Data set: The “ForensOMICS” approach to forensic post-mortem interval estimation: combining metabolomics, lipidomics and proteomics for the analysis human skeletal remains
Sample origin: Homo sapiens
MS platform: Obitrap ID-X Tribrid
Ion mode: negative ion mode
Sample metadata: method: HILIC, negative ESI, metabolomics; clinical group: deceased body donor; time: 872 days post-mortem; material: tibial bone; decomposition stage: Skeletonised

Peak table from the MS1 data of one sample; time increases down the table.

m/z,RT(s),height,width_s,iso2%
1086.746,579,4.4e4,20,-
746.590,580,7.1e4,10,-
865.674,580,6.3e4,7,-
1109.736,580,4.6e4,13,-
560.347,580,4.2e4,29,-
819.669,580,1.7e5,6,15
971.759,580,1.1e5,19,-
872.680,580,1.1e5,6,-
987.748,580,7.1e4,21,-
876.676,580,7.1e4,6,-
1078.824,580,5.6e4,19,-
1047.765,581,1.8e5,15,-
883.599,581,4.5e4,21,-
1004.779,582,2.4e5,41,-
1030.794,582,7.5e4,23,-
1045.746,583,6.5e4,8,-
771.636,583,5.2e4,5,-
1029.789,584,1.2e5,35,-
853.671,584,6.4e4,14,-
1007.727,584,4.3e4,6,-
891.689,584,6.8e4,11,-
998.783,584,5.5e4,15,-
648.369,584,4.8e4,21,-
1075.797,584,4.4e4,13,-
917.706,585,1.7e5,9,-
796.595,585,9.0e4,11,-
945.737,585,5.7e4,19,-
648.591,585,5.3e4,4,-
1046.751,585,4.7e4,8,-
728.639,585,8.8e4,5,-
899.714,586,1.3e5,9,-
711.557,586,6.0e4,4,-
1033.744,586,5.6e4,9,-
446.904,587,2.0e5,15,-
754.654,587,1.7e5,5,-
918.709,587,8.9e4,11,-
759.522,587,7.7e4,17,-
481.329,587,5.8e4,11,-
884.723,587,4.3e4,13,-
1061.744,587,8.5e4,12,-
